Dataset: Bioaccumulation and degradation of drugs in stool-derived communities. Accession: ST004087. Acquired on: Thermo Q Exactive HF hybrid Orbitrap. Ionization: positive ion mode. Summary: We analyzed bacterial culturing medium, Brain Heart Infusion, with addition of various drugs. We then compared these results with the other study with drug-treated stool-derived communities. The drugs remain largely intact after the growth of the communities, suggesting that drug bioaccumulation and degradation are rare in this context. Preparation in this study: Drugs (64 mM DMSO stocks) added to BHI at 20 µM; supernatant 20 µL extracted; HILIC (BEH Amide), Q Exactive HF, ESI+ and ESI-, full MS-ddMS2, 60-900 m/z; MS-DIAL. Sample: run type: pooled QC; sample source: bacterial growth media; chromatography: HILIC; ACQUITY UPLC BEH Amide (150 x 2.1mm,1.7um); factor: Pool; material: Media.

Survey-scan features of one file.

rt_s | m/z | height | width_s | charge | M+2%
104 | 67.2772 | 4.5e5 | 4 | - | -
104 | 266.8782 | 4.3e5 | 3 | - | -
104 | 72.0430 | 3.9e5 | 3 | - | -
105 | 223.1442 | 4.6e6 | 3 | 1 | -
105 | 83.0608 | 4.4e6 | 5 | - | -
105 | 116.1436 | 2.6e6 | 18 | - | -
105 | 467.2003 | 9.1e5 | 3 | - | -
105 | 130.1592 | 5.7e5 | 13 | - | -
105 | 369.0325 | 3.8e5 | 2 | - | -
105 | 75.8079 | 3.4e5 | 2 | - | -
105 | 381.1631 | 4.6e6 | 3 | - | -
105 | 522.1037 | 2.4e6 | 3 | - | -
105 | 213.0870 | 1.1e6 | 3 | - | -
105 | 296.0329 | 9.4e5 | 2 | - | -
105 | 268.0774 | 9.4e5 | 4 | - | -
105 | 201.0872 | 8.8e5 | 2 | - | -
105 | 229.0973 | 7.8e5 | 7 | - | -
105 | 186.1239 | 7.2e5 | 3 | - | -
105 | 113.7242 | 4.2e5 | 3 | - | -
105 | 230.1443 | 3.7e6 | 3 | 1 | -
105 | 216.0856 | 2.0e6 | 31 | - | -
105 | 435.0825 | 1.8e6 | 4 | - | -
105 | 113.7260 | 1.0e6 | 4 | - | -
105 | 136.0482 | 9.0e5 | 4 | - | -
105 | 635.1614 | 6.6e5 | 3 | - | -
105 | 100.0874 | 5.7e5 | 2 | - | -
106 | 60.0450 | 5.0e6 | 8 | - | -
106 | 99.0920 | 4.8e6 | 4 | - | -
106 | 440.1088 | 9.7e5 | 2 | - | -
106 | 195.1608 | 8.2e5 | 4 | - | -
106 | 89.0601 | 6.3e5 | 18 | - | -
106 | 255.0174 | 1.1e6 | 3 | - | -
106 | 327.0502 | 7.5e5 | 3 | - | -
106 | 268.0282 | 5.6e5 | 3 | - | -
107 | 215.0932 | 4.4e6 | 51 | - | -
107 | 104.0868 | 2.8e6 | 2 | - | -
107 | 197.1397 | 6.5e5 | 2 | - | -
107 | 89.5072 | 4.4e5 | 4 | - | -
107 | 261.1447 | 1.1e6 | 4 | - | -
107 | 92.0372 | 6.2e5 | 11 | - | -
107 | 150.0585 | 5.5e5 | 9 | - | -
107 | 203.1296 | 4.6e5 | 3 | - | -
107 | 89.0424 | 4.0e6 | 3 | - | -
107 | 102.0917 | 3.5e6 | 4 | - | -
107 | 106.0689 | 3.0e6 | 2 | - | -
107 | 292.1293 | 1.1e6 | 2 | - | -
107 | 127.0869 | 9.5e5 | 4 | - | -
107 | 170.1289 | 7.5e5 | 2 | - | -
107 | 180.1019 | 6.2e5 | 3 | - | -
108 | 179.1179 | 8.8e5 | 7 | - | -
108 | 130.0865 | 5.7e5 | 3 | - | -
108 | 158.0271 | 1.4e6 | 30 | - | -
108 | 328.9156 | 8.2e5 | 7 | - | -
108 | 435.2199 | 7.8e5 | 2 | - | -
108 | 148.1140 | 7.7e5 | 3 | - | -
108 | 81.0340 | 2.7e6 | 3 | - | -
108 | 312.1919 | 1.9e6 | 4 | - | -
108 | 60.0814 | 1.6e6 | 4 | - | -
108 | 164.0568 | 6.9e5 | 2 | - | -
108 | 212.0741 | 3.5e5 | 8 | - | -
109 | 188.1283 | 3.6e6 | 6 | - | -
109 | 207.2070 | 1.9e6 | 3 | - | -
109 | 104.4075 | 1.6e6 | 3 | - | -
109 | 103.8083 | 1.6e6 | 3 | - | -
109 | 103.8105 | 3.4e6 | 3 | 3 | -
109 | 247.1191 | 6.8e5 | 4 | - | -
109 | 246.1699 | 6.4e5 | 4 | - | -
109 | 200.9959 | 6.4e5 | 6 | - | -
109 | 160.0538 | 4.4e5 | 3 | - | -
110 | 104.4053 | 3.6e6 | 3 | - | -
110 | 142.1228 | 9.0e5 | 13 | - | -
110 | 189.0869 | 3.9e5 | 3 | - | -
110 | 139.0867 | 4.4e6 | 7 | - | -
110 | 72.0813 | 3.8e6 | 3 | - | -
110 | 251.1756 | 2.6e6 | 2 | - | -
110 | 114.0915 | 1.4e6 | 8 | - | -
110 | 156.1021 | 8.3e5 | 4 | - | -
110 | 187.0867 | 7.9e5 | 2 | - | -
110 | 139.1231 | 7.2e5 | 4 | - | -
110 | 289.0120 | 6.4e5 | 2 | - | -
110 | 311.1503 | 6.1e5 | 2 | - | -
110 | 158.1541 | 4.8e5 | 5 | - | -
110 | 89.0601 | 4.3e5 | 28 | - | -
111 | 85.0765 | 3.4e6 | 3 | - | -
111 | 201.1388 | 2.3e6 | 2 | - | -
111 | 747.3715 | 2.2e6 | 5 | - | -
111 | 214.1187 | 2.2e6 | 3 | - | -
111 | 190.1075 | 1.4e6 | 3 | - | -
111 | 285.1599 | 1.4e6 | 2 | - | -
111 | 158.0966 | 7.5e5 | 2 | - | -
111 | 243.1453 | 4.7e5 | 5 | - | -
111 | 344.1969 | 3.8e5 | 2 | - | -
111 | 201.9910 | 3.4e5 | 3 | - | -
111 | 485.3086 | 3.4e5 | 2 | - | -
111 | 409.2448 | 4.8e6 | 5 | 1 | -
111 | 186.0762 | 1.9e6 | 4 | - | -
111 | 180.1020 | 1.5e6 | 3 | - | -
111 | 208.1809 | 1.0e6 | 3 | - | -
111 | 390.1760 | 7.6e5 | 3 | - | -
111 | 311.1062 | 5.7e5 | 2 | - | -
111 | 287.8891 | 5.0e5 | 7 | - | -
111 | 129.0660 | 4.3e5 | 5 | - | -
112 | 212.0919 | 3.7e5 | 3 | - | -
112 | 109.0764 | 3.5e5 | 3 | - | -
112 | 123.0919 | 3.5e5 | 8 | - | -
112 | 98.0716 | 3.4e5 | 4 | - | -
112 | 110.5220 | 3.3e5 | 5 | - | -
112 | 60.0450 | 4.3e6 | 12 | - | -
112 | 156.0769 | 3.6e6 | 3 | - | -
112 | 158.0926 | 1.5e6 | 2 | - | -
112 | 748.3746 | 7.9e5 | 5 | 1 | -
112 | 272.1282 | 5.6e5 | 2 | - | -
112 | 289.1548 | 4.0e5 | 3 | - | -
112 | 128.0821 | 3.6e5 | 2 | - | -
112 | 510.2926 | 3.6e5 | 4 | - | -
112 | 170.0925 | 3.5e5 | 2 | - | -
112 | 154.1057 | 3.3e5 | 7 | - | -
113 | 230.1025 | 3.3e6 | 4 | 1 | -
113 | 197.1286 | 3.2e6 | 2 | 1 | -
113 | 151.0755 | 1.9e6 | 2 | - | -
113 | 168.1020 | 1.6e6 | 2 | - | -
113 | 487.2765 | 5.0e5 | 3 | - | -
113 | 267.1707 | 4.0e5 | 3 | - | -
113 | 86.0605 | 9.3e5 | 8 | - | -
113 | 182.0813 | 8.3e5 | 5 | - | -
113 | 212.1031 | 5.7e5 | 6 | - | -
113 | 469.2658 | 4.5e5 | 4 | - | -
113 | 272.1607 | 3.9e5 | 6 | - | -
113 | 313.2124 | 3.7e5 | 4 | - | -
113 | 307.1443 | 3.5e5 | 3 | - | -
113 | 181.0973 | 3.5e5 | 3 | - | -
113 | 90.0554 | 4.0e6 | 10 | - | -
113 | 72.0813 | 1.6e6 | 26 | - | -
113 | 378.2392 | 7.2e5 | 5 | - | -
113 | 220.1082 | 6.6e5 | 2 | - | -
113 | 261.1235 | 6.6e5 | 3 | - | -
113 | 126.0551 | 5.1e5 | 27 | - | -
113 | 413.2397 | 3.8e5 | 5 | - | -
114 | 88.0761 | 4.8e6 | 3 | 1 | -
114 | 264.1133 | 8.8e5 | 2 | - | -
114 | 293.1134 | 8.1e5 | 2 | - | -
114 | 310.2127 | 5.6e5 | 3 | - | -
114 | 328.1869 | 4.0e5 | 4 | - | -
114 | 340.1870 | 4.4e6 | 5 | 1 | -
114 | 271.1440 | 9.1e5 | 3 | - | -
114 | 155.0815 | 8.5e5 | 2 | - | -
114 | 176.0919 | 7.9e5 | 5 | - | -
114 | 416.3233 | 7.3e5 | 3 | - | -
114 | 398.2402 | 6.3e5 | 5 | - | -
114 | 457.3392 | 5.8e5 | 3 | 1 | -
114 | 305.1497 | 5.7e5 | 4 | - | -
114 | 127.0868 | 5.3e5 | 4 | - | -
114 | 489.3079 | 5.2e5 | 5 | 1 | -
114 | 372.2246 | 4.9e5 | 3 | - | -
114 | 219.1128 | 4.5e5 | 5 | - | -
114 | 624.2461 | 3.7e5 | 6 | - | -
114 | 503.2538 | 3.4e5 | 4 | - | -
114 | 377.0433 | 3.4e5 | 3 | - | -
115 | 269.1862 | 3.0e6 | 5 | 1 | -
115 | 505.2297 | 1.5e6 | 3 | 1 | -
115 | 275.1028 | 1.0e6 | 3 | 1 | -
115 | 542.2827 | 6.9e5 | 3 | - | -
115 | 347.1969 | 5.9e5 | 3 | - | -
115 | 324.1291 | 5.7e5 | 3 | - | -
115 | 520.2409 | 5.3e5 | 2 | - | -
115 | 399.2242 | 5.3e5 | 8 | - | -
115 | 180.1132 | 4.7e5 | 3 | - | -
115 | 590.2844 | 4.6e5 | 3 | - | -
115 | 382.1837 | 3.5e5 | 3 | - | -
115 | 224.1284 | 3.4e5 | 5 | - | -
115 | 273.1600 | 4.0e6 | 2 | 1 | -
115 | 324.2032 | 1.6e6 | 3 | 1 | -
115 | 455.3231 | 7.2e5 | 4 | 1 | -
115 | 110.0604 | 6.0e5 | 3 | - | -
115 | 140.1071 | 6.0e5 | 3 | - | -
115 | 501.2715 | 5.8e5 | 2 | - | -
115 | 113.0712 | 5.7e5 | 3 | - | -
115 | 586.3820 | 4.9e5 | 3 | - | -
115 | 431.2657 | 4.3e5 | 3 | - | -
115 | 581.3660 | 3.9e5 | 3 | - | -
115 | 136.0758 | 3.7e5 | 4 | - | -
115 | 312.1303 | 3.6e5 | 3 | - | -
115 | 239.1501 | 3.5e5 | 3 | - | -
115 | 478.2664 | 3.3e5 | 2 | - | -
115 | 121.0650 | 4.4e6 | 1 | 1 | -
115 | 232.1545 | 2.2e6 | 3 | - | -
115 | 120.0810 | 1.8e6 | 5 | 1 | -
115 | 153.0408 | 1.8e6 | 2 | - | -
115 | 169.2572 | 1.7e6 | 2 | - | -
115 | 507.2820 | 1.6e6 | 3 | 1 | -
115 | 134.0714 | 1.4e6 | 3 | - | -
115 | 237.1599 | 1.4e6 | 3 | 1 | -
115 | 324.0642 | 1.2e6 | 5 | 1 | -
115 | 287.1716 | 1.1e6 | 3 | - | -
115 | 68.1300 | 1.1e6 | 2 | - | -
115 | 165.1024 | 9.9e5 | 3 | - | -
115 | 66.1159 | 8.7e5 | 2 | - | -
115 | 329.0432 | 8.2e5 | 5 | - | -
115 | 274.1762 | 5.9e5 | 5 | - | -
115 | 568.2981 | 5.8e5 | 3 | 1 | -
